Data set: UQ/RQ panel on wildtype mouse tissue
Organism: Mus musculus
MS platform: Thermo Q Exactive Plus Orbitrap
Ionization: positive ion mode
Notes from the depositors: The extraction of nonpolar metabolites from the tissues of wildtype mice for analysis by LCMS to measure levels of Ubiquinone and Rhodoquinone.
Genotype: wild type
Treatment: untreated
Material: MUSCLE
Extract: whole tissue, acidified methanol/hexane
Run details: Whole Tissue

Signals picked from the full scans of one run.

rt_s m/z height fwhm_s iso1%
329 962.731 2.2e4 10 -
329 904.768 2.0e4 6 -
329 743.563 2.0e4 6 -
329 789.622 1.9e4 4 -
329 875.637 1.9e4 10 -
329 756.578 1.7e4 12 -
330 847.630 3.4e4 12 -
330 811.576 3.3e4 4 -
330 631.463 3.3e4 4 -
330 969.712 3.3e4 6 -
330 661.455 3.3e4 8 -
330 769.597 2.8e4 4 -
330 666.456 2.7e4 40 -
330 792.563 2.7e4 23 -
330 821.616 2.4e4 6 -
330 705.519 2.4e4 7 -
330 878.756 2.2e4 26 -
330 956.735 2.2e4 7 -
330 964.738 2.1e4 8 -
330 612.358 1.7e4 17 -
330 717.545 1.7e4 10 -
330 834.602 1.6e4 4 -
330 703.411 1.6e4 36 -
330 695.461 1.6e4 2 -
330 691.488 2.2e4 7 -
331 930.676 2.7e4 6 -
331 975.749 2.3e4 9 -
331 762.565 2.0e4 22 -
331 946.758 3.7e4 4 -
331 758.473 2.4e4 5 -
331 878.773 2.4e4 5 -
331 653.472 2.1e4 14 -
331 993.701 1.9e4 14 -
331 875.787 1.6e4 3 -
332 656.502 2.5e4 29 -
333 952.715 4.2e4 8 -
333 771.609 2.5e4 7 -
333 702.531 2.3e4 66 -
333 692.485 1.8e4 10 -
333 710.488 1.8e4 6 -
333 716.431 1.8e4 6 -
333 805.597 1.8e4 9 -
334 856.644 3.5e4 21 -
334 817.607 3.3e4 38 -
334 816.700 2.9e4 5 -
334 958.702 1.7e4 5 -
334 718.427 1.7e4 4 -
335 786.605 2.8e4 14 -
335 818.600 2.6e4 14 -
335 834.595 2.5e4 8 -
335 748.529 2.5e4 6 -
335 794.614 2.1e4 10 -
335 789.610 1.9e4 5 -
335 717.434 1.8e4 6 -
335 946.744 3.1e4 3 -
335 874.673 2.9e4 4 -
335 971.772 2.5e4 8 -
335 877.756 2.3e4 9 -
335 822.668 2.3e4 5 -
335 851.742 2.1e4 6 -
336 769.620 2.9e4 4 -
336 706.492 1.6e4 10 -
336 944.731 3.2e4 6 -
336 991.715 2.8e4 12 69
336 629.606 2.1e4 19 -
336 646.473 1.7e4 4 -
336 624.586 1.7e4 36 -
336 765.523 1.6e4 14 -
337 975.738 3.1e4 10 62
337 655.391 2.8e4 5 -
337 605.522 2.1e4 5 -
337 852.726 1.7e4 13 -
338 827.605 3.0e4 12 -
338 970.770 2.8e4 6 -
338 845.615 2.5e4 14 -
338 971.755 2.4e4 11 -
338 758.599 2.4e4 12 -
339 950.678 2.9e4 15 -
339 710.496 2.8e4 18 -
339 757.577 2.6e4 10 -
339 812.642 2.5e4 24 -
339 723.499 2.3e4 13 -
339 614.479 2.1e4 37 -
339 719.477 1.8e4 7 -
339 658.511 4.1e4 85 -
339 803.616 3.4e4 10 -
339 879.737 3.0e4 8 -
339 798.667 2.3e4 5 -
339 652.655 1.7e4 8 -
339 647.645 1.6e4 10 -
340 631.626 3.6e4 62 -
340 873.717 3.5e4 10 -
340 836.580 2.9e4 26 -
340 769.605 2.9e4 9 -
340 755.572 2.7e4 12 -
340 821.620 2.7e4 6 -
340 704.512 2.5e4 25 -
340 603.446 2.3e4 6 -
340 784.608 2.3e4 6 -
340 662.444 2.3e4 17 -
340 729.531 2.1e4 78 -
340 617.503 2.1e4 12 -
340 653.480 1.9e4 4 -
340 684.433 1.9e4 9 -
340 875.618 1.9e4 6 -
340 652.449 1.9e4 15 -
340 767.524 1.8e4 22 -
340 742.576 1.7e4 33 -
340 804.606 1.7e4 19 -
340 618.424 1.6e4 37 -
341 793.570 3.4e4 20 -
341 796.533 2.5e4 7 -
341 774.434 4.2e4 42 -
341 664.645 2.8e4 7 -
341 744.578 2.0e4 15 -
341 692.470 1.7e4 6 -
342 814.646 4.0e4 16 -
342 671.472 4.0e4 6 -
342 930.686 3.3e4 8 -
342 818.450 3.1e4 14 -
342 721.493 2.9e4 40 -
342 825.595 2.8e4 11 63
342 874.782 2.7e4 18 -
342 726.454 2.6e4 52 -
342 810.551 2.6e4 11 -
342 703.520 2.5e4 36 -
342 824.673 2.5e4 8 -
342 973.732 2.2e4 3 -
342 772.623 2.0e4 9 -
342 854.721 2.0e4 2 -
342 637.394 1.9e4 14 -
342 746.554 1.8e4 7 -
342 852.737 1.8e4 4 82
342 643.453 1.7e4 5 -
342 659.424 1.6e4 13 -
343 679.469 4.1e4 20 -
343 837.605 4.0e4 7 -
343 902.688 4.0e4 13 -
343 955.729 3.8e4 34 -
343 759.584 3.8e4 46 -
343 901.678 3.7e4 6 -
343 646.637 3.6e4 10 -
343 864.617 3.5e4 4 -
343 957.705 3.5e4 33 -
343 757.603 3.5e4 10 -
343 954.724 3.5e4 8 -
343 965.712 3.3e4 11 -
343 864.769 3.2e4 10 -
343 963.729 3.1e4 15 -
343 880.636 2.8e4 3 -
343 622.432 2.7e4 14 -
343 703.532 2.3e4 6 -
343 844.707 2.2e4 6 -
343 962.715 2.2e4 17 -
343 751.502 2.1e4 34 -
343 877.737 2.0e4 6 -
343 768.608 2.0e4 6 -
343 794.594 1.9e4 8 -
343 642.511 1.9e4 23 -
343 979.708 1.8e4 9 -
343 668.627 1.8e4 11 -
343 743.558 1.7e4 6 -
343 834.754 1.5e4 7 -
343 877.620 2.4e4 14 -
343 832.625 2.0e4 25 -
343 665.579 2.0e4 8 -
344 853.612 2.5e4 6 -
344 848.773 1.6e4 17 -
345 812.631 2.1e4 10 -
345 979.724 1.6e4 11 65
346 851.599 2.7e4 7 -
346 930.674 2.6e4 8 -
346 816.667 1.9e4 6 -
346 807.575 1.9e4 4 -
346 689.514 1.7e4 4 -
347 954.736 4.4e4 18 -
347 843.700 4.3e4 3 -
347 683.442 3.7e4 17 -
347 796.538 3.5e4 36 -
347 661.434 3.0e4 6 -
347 755.561 2.9e4 13 -
347 792.549 2.9e4 15 -
347 847.626 2.8e4 6 -
347 705.511 2.7e4 39 -
347 904.674 2.5e4 5 -
347 784.616 2.5e4 15 -
347 646.632 2.3e4 7 -
347 975.756 2.2e4 4 -
347 860.689 2.1e4 10 -
347 729.538 2.1e4 5 -
347 605.527 2.0e4 17 -
347 644.609 1.9e4 15 -
347 632.485 1.9e4 46 -
347 711.434 1.9e4 31 -
347 639.336 1.8e4 38 -
347 631.571 1.7e4 5 -
347 700.551 1.6e4 4 -
347 659.418 1.5e4 10 -
347 845.620 3.3e4 18 -
347 797.548 3.2e4 30 -
